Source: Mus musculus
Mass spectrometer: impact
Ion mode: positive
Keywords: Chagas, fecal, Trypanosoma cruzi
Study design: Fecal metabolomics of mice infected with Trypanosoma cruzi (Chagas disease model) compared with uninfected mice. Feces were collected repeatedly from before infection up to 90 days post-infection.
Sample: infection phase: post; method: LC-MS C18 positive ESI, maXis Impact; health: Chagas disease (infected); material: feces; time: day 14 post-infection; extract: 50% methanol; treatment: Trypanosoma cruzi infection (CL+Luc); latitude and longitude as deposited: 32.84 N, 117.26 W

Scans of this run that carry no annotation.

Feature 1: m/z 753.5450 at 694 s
mz 117.096 intensity 978
mz 157.126 intensity 603
mz 175.137 intensity 754
mz 186.129 intensity 394
mz 233.180 intensity 450
mz 389.253 intensity 604
mz 395.254 intensity 477
mz 409.267 intensity 599
mz 419.262 intensity 494
mz 424.272 intensity 530
mz 438.291 intensity 691
mz 447.296 intensity 686
mz 453.295 intensity 536
mz 467.309 intensity 426
mz 477.304 intensity 401
mz 482.317 intensity 453
mz 505.336 intensity 497
mz 511.337 intensity 498
mz 525.352 intensity 378
mz 535.346 intensity 410
mz 540.358 intensity 402
mz 554.371 intensity 351
mz 563.381 intensity 424
mz 569.380 intensity 345
mz 598.400 intensity 352
mz 598.902 intensity 346
mz 621.418 intensity 631
mz 651.427 intensity 350
mz 679.463 intensity 633
mz 706.150 intensity 999
mz 706.486 intensity 888
mz 706.820 intensity 613
mz 707.152 intensity 360
mz 709.469 intensity 536
mz 737.499 intensity 624
mz 750.510 intensity 354

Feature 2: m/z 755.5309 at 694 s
mz 99.086 intensity 427
mz 117.096 intensity 640
mz 175.137 intensity 396
mz 313.201 intensity 356
mz 366.230 intensity 341
mz 371.245 intensity 348
mz 380.250 intensity 319
mz 395.252 intensity 649
mz 409.268 intensity 592
mz 419.266 intensity 569
mz 424.277 intensity 771
mz 438.288 intensity 649
mz 447.295 intensity 446
mz 453.297 intensity 686
mz 453.798 intensity 391
mz 467.310 intensity 584
mz 482.317 intensity 755
mz 482.819 intensity 398
mz 496.332 intensity 650
mz 505.334 intensity 459
mz 511.337 intensity 676
mz 525.353 intensity 405
mz 540.358 intensity 456
mz 540.862 intensity 338
mz 563.373 intensity 505
mz 569.374 intensity 379
mz 593.389 intensity 319
mz 598.400 intensity 413
mz 621.419 intensity 332
mz 651.430 intensity 507
mz 679.459 intensity 524
mz 706.152 intensity 721
mz 706.486 intensity 999
mz 706.819 intensity 770
mz 709.469 intensity 426
mz 737.500 intensity 507

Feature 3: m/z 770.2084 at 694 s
mz 99.086 intensity 587
mz 117.097 intensity 972
mz 157.128 intensity 517
mz 175.136 intensity 568
mz 380.247 intensity 618
mz 388.244 intensity 669
mz 389.254 intensity 628
mz 409.268 intensity 648
mz 417.265 intensity 747
mz 438.290 intensity 834
mz 438.791 intensity 529
mz 446.286 intensity 999
mz 447.296 intensity 656
mz 463.289 intensity 544
mz 467.314 intensity 717
mz 475.310 intensity 894
mz 496.331 intensity 621
mz 504.330 intensity 810
mz 505.335 intensity 654
mz 521.330 intensity 487
mz 525.351 intensity 667
mz 533.350 intensity 647
mz 554.374 intensity 455
mz 562.375 intensity 549
mz 563.376 intensity 796
mz 591.389 intensity 680
mz 620.414 intensity 522
mz 621.416 intensity 641
mz 637.415 intensity 578
mz 679.468 intensity 596
mz 695.457 intensity 496
mz 706.147 intensity 473
mz 706.486 intensity 683
mz 706.825 intensity 537
mz 737.501 intensity 908
mz 753.500 intensity 549

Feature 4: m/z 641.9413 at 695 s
mz 115.080 intensity 360
mz 117.095 intensity 392
mz 175.135 intensity 499
mz 177.116 intensity 362
mz 402.260 intensity 344
mz 409.266 intensity 562
mz 409.773 intensity 435
mz 424.273 intensity 390
mz 431.279 intensity 411
mz 438.288 intensity 650
mz 439.292 intensity 433
mz 447.284 intensity 489
mz 453.294 intensity 385
mz 460.304 intensity 357
mz 467.314 intensity 503
mz 467.812 intensity 349
mz 468.309 intensity 364
mz 489.324 intensity 342
mz 496.330 intensity 708
mz 511.341 intensity 349
mz 518.344 intensity 407
mz 525.349 intensity 663
mz 534.338 intensity 370
mz 547.367 intensity 400
mz 554.377 intensity 424
mz 563.378 intensity 437
mz 598.395 intensity 390
mz 612.420 intensity 348
mz 621.413 intensity 386
mz 639.398 intensity 375
mz 640.415 intensity 999

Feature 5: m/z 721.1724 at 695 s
mz 115.080 intensity 400
mz 117.097 intensity 936
mz 157.107 intensity 497
mz 175.136 intensity 692
mz 371.239 intensity 418
mz 373.240 intensity 616
mz 375.237 intensity 525
mz 380.250 intensity 598
mz 389.251 intensity 706
mz 402.259 intensity 496
mz 409.271 intensity 967
mz 431.282 intensity 917
mz 433.280 intensity 662
mz 438.291 intensity 911
mz 438.793 intensity 529
mz 447.295 intensity 883
mz 460.304 intensity 744
mz 467.309 intensity 999
mz 489.323 intensity 728
mz 491.315 intensity 577
mz 496.331 intensity 719
mz 496.835 intensity 483
mz 505.334 intensity 511
mz 518.343 intensity 579
mz 525.355 intensity 573
mz 525.858 intensity 456
mz 547.368 intensity 447
mz 549.360 intensity 434
mz 554.369 intensity 410
mz 563.374 intensity 719
mz 607.404 intensity 496
mz 621.420 intensity 723
mz 665.444 intensity 555
mz 679.458 intensity 821

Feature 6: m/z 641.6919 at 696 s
mz 117.095 intensity 747
mz 175.138 intensity 492
mz 380.247 intensity 479
mz 389.246 intensity 999
mz 409.265 intensity 775
mz 424.271 intensity 673
mz 425.269 intensity 426
mz 438.289 intensity 930
mz 447.289 intensity 642
mz 460.305 intensity 568
mz 467.309 intensity 826
mz 467.809 intensity 566
mz 468.308 intensity 413
mz 489.323 intensity 411
mz 496.331 intensity 831
mz 496.835 intensity 507
mz 505.324 intensity 777
mz 518.345 intensity 421
mz 525.348 intensity 836
mz 525.851 intensity 434
mz 534.345 intensity 456
mz 554.369 intensity 696
mz 563.365 intensity 665
mz 576.382 intensity 522
mz 581.350 intensity 648
mz 583.391 intensity 421
mz 592.380 intensity 505
mz 595.366 intensity 489
mz 621.411 intensity 826
mz 639.392 intensity 727

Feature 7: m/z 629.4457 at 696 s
mz 87.050 intensity 478
mz 117.095 intensity 490
mz 133.091 intensity 498
mz 197.122 intensity 505
mz 371.246 intensity 486
mz 375.237 intensity 707
mz 380.247 intensity 549
mz 389.253 intensity 624
mz 409.273 intensity 577
mz 424.274 intensity 739
mz 431.283 intensity 722
mz 438.291 intensity 963
mz 438.796 intensity 474
mz 446.287 intensity 490
mz 447.294 intensity 652
mz 460.301 intensity 703
mz 461.299 intensity 596
mz 467.313 intensity 999
mz 489.321 intensity 731
mz 490.810 intensity 494
mz 496.331 intensity 809
mz 496.835 intensity 604
mz 512.321 intensity 691
mz 519.324 intensity 560
mz 525.353 intensity 959
mz 525.852 intensity 588
mz 526.351 intensity 794
mz 554.375 intensity 691
mz 569.376 intensity 545
mz 583.391 intensity 707
mz 595.367 intensity 490
mz 621.424 intensity 560

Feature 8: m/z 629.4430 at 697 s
mz 117.097 intensity 617
mz 158.966 intensity 519
mz 226.953 intensity 477
mz 351.235 intensity 580
mz 363.202 intensity 389
mz 380.250 intensity 483
mz 409.273 intensity 550
mz 424.275 intensity 395
mz 425.269 intensity 380
mz 431.282 intensity 459
mz 438.290 intensity 625
mz 447.292 intensity 598
mz 460.310 intensity 413
mz 467.316 intensity 474
mz 467.814 intensity 401
mz 483.302 intensity 422
mz 489.320 intensity 498
mz 496.332 intensity 999
mz 496.830 intensity 477
mz 505.339 intensity 416
mz 512.329 intensity 383
mz 518.341 intensity 540
mz 525.353 intensity 875
mz 525.848 intensity 495
mz 547.369 intensity 459
mz 549.354 intensity 440
mz 554.375 intensity 665
mz 554.876 intensity 425
mz 555.382 intensity 501
mz 583.391 intensity 483
mz 621.421 intensity 465
mz 626.401 intensity 434
mz 627.421 intensity 389

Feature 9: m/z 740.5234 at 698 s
mz 99.086 intensity 305
mz 117.096 intensity 999
mz 157.109 intensity 372
mz 157.126 intensity 356
mz 175.136 intensity 534
mz 375.237 intensity 327
mz 380.248 intensity 535
mz 389.252 intensity 514
mz 402.261 intensity 499
mz 409.270 intensity 609
mz 431.285 intensity 581
mz 433.277 intensity 374
mz 438.289 intensity 805
mz 438.791 intensity 477
mz 447.295 intensity 737
mz 460.300 intensity 688
mz 467.311 intensity 564
mz 467.812 intensity 398
mz 489.324 intensity 520
mz 496.328 intensity 603
mz 505.337 intensity 456
mz 518.349 intensity 427
mz 525.353 intensity 357
mz 547.366 intensity 517
mz 549.365 intensity 365
mz 563.380 intensity 408
mz 576.386 intensity 309
mz 607.410 intensity 392
mz 621.413 intensity 407
mz 665.441 intensity 594
mz 679.454 intensity 348
mz 720.828 intensity 408
mz 721.162 intensity 429
mz 723.487 intensity 347
mz 724.488 intensity 334
mz 737.501 intensity 715

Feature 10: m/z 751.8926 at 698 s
mz 99.086 intensity 501
mz 117.096 intensity 999
mz 157.127 intensity 740
mz 175.137 intensity 682
mz 233.179 intensity 414
mz 361.221 intensity 405
mz 366.233 intensity 440
mz 380.248 intensity 565
mz 389.254 intensity 528
mz 395.252 intensity 466
mz 409.270 intensity 550
mz 419.265 intensity 552
mz 424.274 intensity 684
mz 424.774 intensity 393
mz 438.289 intensity 696
mz 447.293 intensity 617
mz 453.296 intensity 741
mz 453.796 intensity 394
mz 467.311 intensity 627
mz 467.815 intensity 371
mz 477.305 intensity 447
mz 482.317 intensity 747
mz 496.333 intensity 505
mz 505.337 intensity 636
mz 511.336 intensity 853
mz 525.352 intensity 496
mz 540.360 intensity 453
mz 563.377 intensity 496
mz 569.381 intensity 401
mz 621.417 intensity 384
mz 651.429 intensity 492
mz 679.458 intensity 540
mz 706.154 intensity 520
mz 706.485 intensity 579
mz 709.471 intensity 544
mz 737.504 intensity 666

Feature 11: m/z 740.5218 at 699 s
mz 117.095 intensity 687
mz 157.128 intensity 376
mz 175.137 intensity 556
mz 186.126 intensity 579
mz 375.240 intensity 491
mz 380.249 intensity 598
mz 389.251 intensity 493
mz 402.262 intensity 874
mz 409.268 intensity 528
mz 431.281 intensity 761
mz 433.277 intensity 576
mz 438.288 intensity 650
mz 438.788 intensity 332
mz 447.295 intensity 746
mz 460.302 intensity 999
mz 467.311 intensity 758
mz 489.325 intensity 612
mz 489.830 intensity 471
mz 491.321 intensity 523
mz 496.334 intensity 744
mz 505.338 intensity 578
mz 518.343 intensity 661
mz 525.351 intensity 350
mz 547.365 intensity 340
mz 549.361 intensity 465
mz 563.380 intensity 432
mz 583.395 intensity 405
mz 607.401 intensity 401
mz 621.420 intensity 540
mz 665.441 intensity 458
mz 679.459 intensity 572
mz 680.464 intensity 362
mz 721.158 intensity 440
mz 723.488 intensity 568
mz 737.503 intensity 834
mz 738.508 intensity 410

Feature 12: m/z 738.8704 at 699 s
mz 115.081 intensity 447
mz 117.096 intensity 999
mz 157.125 intensity 543
mz 175.138 intensity 529
mz 186.128 intensity 412
mz 233.177 intensity 343
mz 375.235 intensity 436
mz 380.249 intensity 416
mz 389.253 intensity 442
mz 402.260 intensity 749
mz 409.269 intensity 498
mz 431.284 intensity 589
mz 433.278 intensity 512
mz 438.292 intensity 658
mz 438.790 intensity 336
mz 447.291 intensity 625
mz 460.305 intensity 496
mz 467.315 intensity 465
mz 489.324 intensity 832
mz 489.826 intensity 366
mz 491.322 intensity 358
mz 496.330 intensity 500
mz 505.336 intensity 606
mz 518.343 intensity 602
mz 525.355 intensity 490
mz 547.365 intensity 440
mz 549.362 intensity 477
mz 563.375 intensity 798
mz 607.399 intensity 679
mz 621.418 intensity 513
mz 665.444 intensity 483
mz 679.456 intensity 455
mz 723.486 intensity 648
mz 735.493 intensity 387
mz 736.493 intensity 365
mz 736.741 intensity 429

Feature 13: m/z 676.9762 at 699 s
mz 87.050 intensity 588
mz 117.096 intensity 727
mz 133.090 intensity 607
mz 157.128 intensity 607
mz 175.138 intensity 999
mz 349.187 intensity 561
mz 381.238 intensity 550
mz 389.249 intensity 580
mz 403.249 intensity 564
mz 409.269 intensity 847
mz 438.295 intensity 574
mz 439.287 intensity 827
mz 446.288 intensity 555
mz 447.294 intensity 585
mz 454.287 intensity 547
mz 468.297 intensity 689
mz 475.303 intensity 762
mz 496.325 intensity 656
mz 497.321 intensity 784
mz 519.333 intensity 760
mz 526.339 intensity 795
mz 533.350 intensity 694
mz 541.356 intensity 591
mz 555.353 intensity 634
mz 579.364 intensity 542
mz 584.382 intensity 675
mz 593.387 intensity 602
mz 613.403 intensity 621
mz 641.429 intensity 640
mz 674.443 intensity 574
mz 675.452 intensity 871

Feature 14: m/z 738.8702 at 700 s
mz 99.085 intensity 460
mz 117.096 intensity 960
mz 157.127 intensity 462
mz 175.137 intensity 833
mz 186.128 intensity 649
mz 233.179 intensity 583
mz 373.240 intensity 501
mz 380.246 intensity 462
mz 389.254 intensity 619
mz 402.261 intensity 458
mz 409.271 intensity 862
mz 431.283 intensity 766
mz 431.782 intensity 422
mz 433.279 intensity 510
mz 438.290 intensity 679
mz 447.298 intensity 904
mz 460.303 intensity 928
mz 467.314 intensity 788
mz 467.814 intensity 433
mz 489.326 intensity 999
mz 491.319 intensity 633
mz 496.335 intensity 544
mz 505.336 intensity 690
mz 518.345 intensity 671
mz 525.355 intensity 570
mz 547.362 intensity 447
mz 549.362 intensity 527
mz 563.377 intensity 829
mz 607.403 intensity 574
mz 621.418 intensity 681
mz 665.446 intensity 687
mz 679.460 intensity 709
mz 723.484 intensity 643
mz 735.488 intensity 419
mz 736.740 intensity 567
mz 736.990 intensity 464

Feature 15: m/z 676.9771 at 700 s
mz 89.066 intensity 587
mz 117.096 intensity 941
mz 133.091 intensity 676
mz 157.127 intensity 850
mz 175.137 intensity 891
mz 233.180 intensity 759
mz 380.249 intensity 530
mz 389.248 intensity 521
mz 403.258 intensity 530
mz 409.771 intensity 610
mz 410.258 intensity 999
mz 417.266 intensity 645
mz 419.259 intensity 535
mz 424.272 intensity 657
mz 438.293 intensity 607
mz 439.283 intensity 568
mz 446.282 intensity 662
mz 447.289 intensity 621
mz 460.303 intensity 704
mz 463.287 intensity 602
mz 490.321 intensity 742
mz 496.325 intensity 626
mz 504.327 intensity 533
mz 511.339 intensity 714
mz 519.337 intensity 645
mz 526.341 intensity 670
mz 540.361 intensity 546
mz 555.361 intensity 552
mz 562.364 intensity 587
mz 591.894 intensity 554
mz 621.412 intensity 524

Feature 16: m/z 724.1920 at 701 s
mz 87.050 intensity 179
mz 99.086 intensity 131
mz 117.096 intensity 301
mz 157.108 intensity 134
mz 157.127 intensity 139
mz 175.136 intensity 187
mz 186.128 intensity 140
mz 233.179 intensity 145
mz 351.230 intensity 147
mz 371.243 intensity 143
mz 380.249 intensity 169
mz 389.253 intensity 330
mz 409.269 intensity 373
mz 409.772 intensity 156
mz 429.283 intensity 121
mz 438.291 intensity 348
mz 438.793 intensity 122
mz 447.294 intensity 391
mz 467.310 intensity 431
mz 467.813 intensity 220
mz 496.329 intensity 242
mz 505.335 intensity 304
mz 525.352 intensity 247
mz 554.372 intensity 163
mz 563.379 intensity 252
mz 621.420 intensity 286
mz 679.455 intensity 330
mz 706.153 intensity 600
mz 706.487 intensity 610
mz 706.823 intensity 269
mz 720.825 intensity 732
mz 721.162 intensity 999
mz 721.496 intensity 747
mz 721.832 intensity 344
mz 722.238 intensity 155
mz 722.474 intensity 178

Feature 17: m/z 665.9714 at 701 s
mz 117.096 intensity 538
mz 133.090 intensity 298
mz 175.140 intensity 405
mz 226.954 intensity 545
mz 359.224 intensity 253
mz 388.245 intensity 304
mz 389.249 intensity 279
mz 403.248 intensity 277
mz 417.262 intensity 385
mz 424.276 intensity 360
mz 432.279 intensity 255
mz 439.278 intensity 287
mz 446.291 intensity 493
mz 447.285 intensity 293
mz 453.296 intensity 474
mz 467.310 intensity 251
mz 475.307 intensity 363
mz 483.314 intensity 280
mz 497.328 intensity 375
mz 504.330 intensity 464
mz 533.354 intensity 266
mz 533.848 intensity 310
mz 555.365 intensity 289
mz 562.374 intensity 594
mz 569.379 intensity 271
mz 579.371 intensity 291
mz 663.440 intensity 999
mz 663.688 intensity 571
mz 663.946 intensity 477
mz 664.196 intensity 293
mz 665.962 intensity 421

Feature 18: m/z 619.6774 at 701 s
mz 117.094 intensity 46
mz 151.091 intensity 31
mz 319.176 intensity 35
mz 374.234 intensity 29
mz 380.252 intensity 32
mz 389.250 intensity 47
mz 403.249 intensity 37
mz 409.269 intensity 44
mz 431.285 intensity 53
mz 432.275 intensity 29
mz 433.273 intensity 27
mz 438.290 intensity 41
mz 438.793 intensity 29
mz 447.289 intensity 50
mz 467.310 intensity 51
mz 489.323 intensity 50
mz 490.310 intensity 28
mz 496.336 intensity 88
mz 496.836 intensity 42
mz 497.331 intensity 34
mz 519.327 intensity 43
mz 525.358 intensity 37
mz 548.372 intensity 36
mz 563.386 intensity 29
mz 577.377 intensity 34
mz 583.388 intensity 35
mz 583.900 intensity 29
mz 609.413 intensity 26
mz 617.415 intensity 52
mz 619.668 intensity 999

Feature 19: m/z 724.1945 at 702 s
mz 117.096 intensity 779
mz 157.126 intensity 412
mz 175.137 intensity 474
mz 186.128 intensity 535
mz 233.177 intensity 288
mz 313.203 intensity 310
mz 351.228 intensity 300
mz 380.246 intensity 461
mz 380.750 intensity 226
mz 389.254 intensity 647
mz 409.269 intensity 728
mz 409.770 intensity 448
mz 438.291 intensity 659
mz 438.791 intensity 448
mz 447.295 intensity 751
mz 467.309 intensity 626
mz 467.812 intensity 353
mz 496.332 intensity 631
mz 496.832 intensity 469
mz 505.338 intensity 690
mz 525.352 intensity 503
mz 525.857 intensity 288
mz 554.371 intensity 353
mz 554.879 intensity 287
mz 563.376 intensity 682
mz 583.393 intensity 255
mz 621.418 intensity 661
mz 622.423 intensity 241
mz 679.458 intensity 741
mz 680.462 intensity 254
mz 706.151 intensity 758
mz 706.485 intensity 603
mz 706.822 intensity 265
mz 720.825 intensity 559
mz 721.162 intensity 999
mz 721.497 intensity 677

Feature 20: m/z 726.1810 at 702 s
mz 117.095 intensity 577
mz 157.109 intensity 269
mz 175.137 intensity 292
mz 186.129 intensity 390
mz 233.180 intensity 268
mz 244.170 intensity 237
mz 313.200 intensity 283
mz 331.212 intensity 246
mz 342.222 intensity 229
mz 351.227 intensity 314
mz 371.242 intensity 298
mz 380.250 intensity 551
mz 380.751 intensity 266
mz 389.252 intensity 546
mz 409.268 intensity 836
mz 409.771 intensity 348
mz 438.290 intensity 999
mz 438.792 intensity 445
mz 447.294 intensity 645
mz 467.312 intensity 888
mz 467.812 intensity 392
mz 496.333 intensity 746
mz 496.835 intensity 497
mz 505.335 intensity 617
mz 525.351 intensity 624
mz 525.853 intensity 399
mz 554.375 intensity 431
mz 554.872 intensity 286
mz 563.377 intensity 500
mz 583.396 intensity 302
mz 621.414 intensity 596
mz 679.459 intensity 645
mz 680.459 intensity 266
mz 706.153 intensity 800
mz 706.486 intensity 784
mz 706.816 intensity 526

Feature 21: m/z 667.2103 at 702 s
mz 89.064 intensity 511
mz 115.081 intensity 537
mz 117.095 intensity 783
mz 133.091 intensity 614
mz 175.138 intensity 541
mz 226.955 intensity 624
mz 388.246 intensity 642
mz 410.259 intensity 721
mz 419.266 intensity 543
mz 424.278 intensity 888
mz 432.275 intensity 614
mz 439.277 intensity 620
mz 446.287 intensity 650
mz 447.290 intensity 591
mz 453.289 intensity 664
mz 461.295 intensity 650
mz 467.311 intensity 759
mz 475.311 intensity 999
mz 496.831 intensity 571
mz 504.325 intensity 979
mz 505.332 intensity 525
mz 519.328 intensity 599
mz 525.350 intensity 664
mz 526.346 intensity 507
mz 540.354 intensity 569
mz 548.358 intensity 582
mz 562.371 intensity 555
mz 569.378 intensity 553
mz 577.375 intensity 543
mz 583.390 intensity 515

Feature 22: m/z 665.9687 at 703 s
mz 117.095 intensity 999
mz 133.091 intensity 542
mz 175.139 intensity 602
mz 226.954 intensity 786
mz 352.216 intensity 623
mz 361.222 intensity 592
mz 388.244 intensity 726
mz 389.247 intensity 599
mz 403.752 intensity 547
mz 417.266 intensity 558
mz 424.273 intensity 815
mz 425.266 intensity 617
mz 431.283 intensity 620
mz 446.290 intensity 698
mz 453.297 intensity 636
mz 468.809 intensity 799
mz 475.305 intensity 596
mz 482.311 intensity 584
mz 497.327 intensity 550
mz 511.341 intensity 752
mz 525.352 intensity 589
mz 533.350 intensity 669
mz 540.355 intensity 641
mz 562.372 intensity 939
mz 584.385 intensity 636
mz 609.385 intensity 661
mz 620.408 intensity 703
mz 621.419 intensity 542
mz 663.439 intensity 584
mz 663.694 intensity 778
mz 663.946 intensity 586

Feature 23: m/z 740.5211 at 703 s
mz 99.086 intensity 429
mz 117.096 intensity 999
mz 157.126 intensity 409
mz 175.137 intensity 559
mz 373.243 intensity 555
mz 375.237 intensity 500
mz 380.249 intensity 496
mz 389.253 intensity 632
mz 402.261 intensity 756
mz 409.268 intensity 646
mz 431.282 intensity 868
mz 433.278 intensity 605
mz 438.291 intensity 988
mz 438.791 intensity 436
mz 447.293 intensity 692
mz 460.304 intensity 839
mz 460.804 intensity 439
mz 467.309 intensity 842
mz 489.324 intensity 737
mz 489.827 intensity 471
mz 491.320 intensity 513
mz 496.332 intensity 644
mz 496.832 intensity 410
mz 505.336 intensity 523
mz 518.344 intensity 669
mz 525.350 intensity 443
mz 547.365 intensity 600
mz 549.362 intensity 443
mz 554.375 intensity 521
mz 563.375 intensity 475
mz 607.400 intensity 434
mz 621.418 intensity 611
mz 665.444 intensity 586
mz 679.461 intensity 635
mz 723.485 intensity 570
mz 737.503 intensity 809

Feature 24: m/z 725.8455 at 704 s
mz 99.086 intensity 226
mz 117.096 intensity 549
mz 157.107 intensity 234
mz 157.125 intensity 230
mz 175.137 intensity 445
mz 186.129 intensity 387
mz 233.178 intensity 228
mz 313.201 intensity 257
mz 331.213 intensity 211
mz 351.229 intensity 299
mz 371.244 intensity 219
mz 380.248 intensity 569
mz 389.255 intensity 600
mz 409.271 intensity 664
mz 409.772 intensity 343
mz 438.289 intensity 999
mz 438.792 intensity 362
mz 447.293 intensity 752
mz 467.311 intensity 860
mz 467.811 intensity 482
mz 496.333 intensity 785
mz 496.831 intensity 323
mz 505.335 intensity 657
mz 525.352 intensity 599
mz 525.854 intensity 348
mz 554.375 intensity 432
mz 563.378 intensity 557
mz 583.393 intensity 268
mz 612.415 intensity 259
mz 621.420 intensity 562
mz 622.420 intensity 221
mz 679.459 intensity 576
mz 680.465 intensity 194
mz 706.151 intensity 305
mz 706.483 intensity 317
mz 706.817 intensity 240

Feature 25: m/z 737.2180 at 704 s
mz 117.096 intensity 998
mz 157.126 intensity 503
mz 175.136 intensity 718
mz 186.128 intensity 442
mz 233.178 intensity 478
mz 313.201 intensity 439
mz 373.242 intensity 593
mz 375.238 intensity 526
mz 380.248 intensity 495
mz 389.252 intensity 695
mz 402.260 intensity 740
mz 409.269 intensity 676
mz 431.281 intensity 736
mz 433.279 intensity 644
mz 438.290 intensity 896
mz 447.295 intensity 760
mz 460.302 intensity 694
mz 460.805 intensity 450
mz 467.310 intensity 999
mz 489.323 intensity 852
mz 489.824 intensity 489
mz 491.321 intensity 634
mz 496.331 intensity 611
mz 505.335 intensity 723
mz 518.346 intensity 591
mz 525.351 intensity 440
mz 547.363 intensity 610
mz 549.364 intensity 547
mz 563.378 intensity 579
mz 576.387 intensity 457
mz 605.408 intensity 442
mz 607.404 intensity 673
mz 621.418 intensity 553
mz 665.447 intensity 692
mz 679.457 intensity 640
mz 723.487 intensity 743

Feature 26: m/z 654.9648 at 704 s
mz 133.092 intensity 436
mz 157.108 intensity 452
mz 157.126 intensity 452
mz 175.137 intensity 479
mz 395.252 intensity 550
mz 403.248 intensity 422
mz 417.263 intensity 577
mz 424.274 intensity 449
mz 439.278 intensity 547
mz 445.283 intensity 490
mz 446.286 intensity 830
mz 453.297 intensity 558
mz 461.287 intensity 476
mz 468.301 intensity 604
mz 475.301 intensity 485
mz 475.815 intensity 503
mz 497.321 intensity 528
mz 511.336 intensity 520
mz 519.334 intensity 506
mz 526.338 intensity 648
mz 533.351 intensity 517
mz 540.373 intensity 444
mz 548.347 intensity 444
mz 562.371 intensity 444
mz 569.380 intensity 852
mz 584.396 intensity 762
mz 598.905 intensity 441
mz 637.410 intensity 457
mz 641.688 intensity 395
mz 651.694 intensity 419
mz 652.436 intensity 999
mz 652.681 intensity 776
mz 652.934 intensity 403
mz 653.429 intensity 550

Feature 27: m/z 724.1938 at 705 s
mz 99.085 intensity 224
mz 117.096 intensity 513
mz 157.127 intensity 368
mz 175.137 intensity 557
mz 186.129 intensity 379
mz 215.149 intensity 221
mz 233.179 intensity 407
mz 313.202 intensity 265
mz 331.212 intensity 250
mz 351.227 intensity 297
mz 371.243 intensity 248
mz 380.248 intensity 486
mz 380.750 intensity 224
mz 389.253 intensity 700
mz 409.269 intensity 771
mz 409.773 intensity 331
mz 429.288 intensity 232
mz 438.290 intensity 961
mz 438.792 intensity 503
mz 447.294 intensity 952
mz 467.311 intensity 999
mz 467.813 intensity 373
mz 496.333 intensity 786
mz 496.833 intensity 335
mz 505.335 intensity 819
mz 525.352 intensity 598
mz 525.856 intensity 386
mz 554.372 intensity 452
mz 554.875 intensity 322
mz 563.376 intensity 745
mz 564.378 intensity 236
mz 583.394 intensity 393
mz 583.894 intensity 228
mz 621.417 intensity 783
mz 679.459 intensity 885
mz 680.464 intensity 388

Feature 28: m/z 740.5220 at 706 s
mz 99.086 intensity 416
mz 117.096 intensity 999
mz 175.136 intensity 559
mz 186.128 intensity 420
mz 373.240 intensity 544
mz 375.237 intensity 581
mz 380.248 intensity 662
mz 389.253 intensity 522
mz 402.260 intensity 636
mz 409.270 intensity 644
mz 431.284 intensity 880
mz 433.279 intensity 656
mz 438.288 intensity 931
mz 447.294 intensity 873
mz 460.302 intensity 751
mz 460.805 intensity 533
mz 467.310 intensity 834
mz 467.811 intensity 437
mz 489.323 intensity 935
mz 489.824 intensity 441
mz 491.320 intensity 503
mz 496.330 intensity 811
mz 505.335 intensity 538
mz 518.341 intensity 712
mz 518.845 intensity 425
mz 525.353 intensity 458
mz 547.364 intensity 602
mz 549.363 intensity 482
mz 563.376 intensity 502
mz 576.385 intensity 496
mz 607.402 intensity 546
mz 621.415 intensity 596
mz 665.442 intensity 570
mz 679.460 intensity 676
mz 723.488 intensity 615
mz 737.500 intensity 958

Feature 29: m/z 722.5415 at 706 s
mz 117.096 intensity 535
mz 157.109 intensity 284
mz 157.126 intensity 277
mz 175.137 intensity 449
mz 186.129 intensity 279
mz 233.178 intensity 305
mz 313.201 intensity 230
mz 351.228 intensity 315
mz 371.243 intensity 253
mz 380.248 intensity 539
mz 380.752 intensity 187
mz 389.253 intensity 571
mz 390.256 intensity 198
mz 409.269 intensity 753
mz 409.770 intensity 324
mz 438.289 intensity 999
mz 438.792 intensity 340
mz 447.296 intensity 807
mz 467.309 intensity 850
mz 467.813 intensity 473
mz 496.331 intensity 797
mz 496.833 intensity 524
mz 505.337 intensity 675
mz 506.340 intensity 215
mz 525.352 intensity 685
mz 525.854 intensity 337
mz 554.372 intensity 497
mz 554.878 intensity 246
mz 563.377 intensity 540
mz 564.380 intensity 197
mz 583.392 intensity 325
mz 612.418 intensity 186
mz 621.419 intensity 747
mz 622.420 intensity 231
mz 679.461 intensity 675
mz 680.461 intensity 265

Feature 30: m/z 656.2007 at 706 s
mz 81.036 intensity 532
mz 117.096 intensity 580
mz 133.091 intensity 798
mz 366.231 intensity 606
mz 391.237 intensity 580
mz 396.927 intensity 495
mz 410.260 intensity 643
mz 417.266 intensity 854
mz 431.288 intensity 585
mz 432.272 intensity 535
mz 439.778 intensity 590
mz 449.279 intensity 527
mz 453.299 intensity 635
mz 467.305 intensity 582
mz 468.305 intensity 999
mz 475.308 intensity 690
mz 482.317 intensity 556
mz 497.322 intensity 535
mz 505.331 intensity 514
mz 511.340 intensity 509
mz 526.342 intensity 532
mz 533.349 intensity 577
mz 540.354 intensity 948
mz 540.858 intensity 525
mz 547.372 intensity 503
mz 548.364 intensity 703
mz 555.365 intensity 796
mz 562.368 intensity 495
mz 563.366 intensity 498
mz 569.379 intensity 854
mz 591.395 intensity 567
mz 593.384 intensity 519
mz 598.400 intensity 529
mz 606.405 intensity 574
mz 621.417 intensity 498
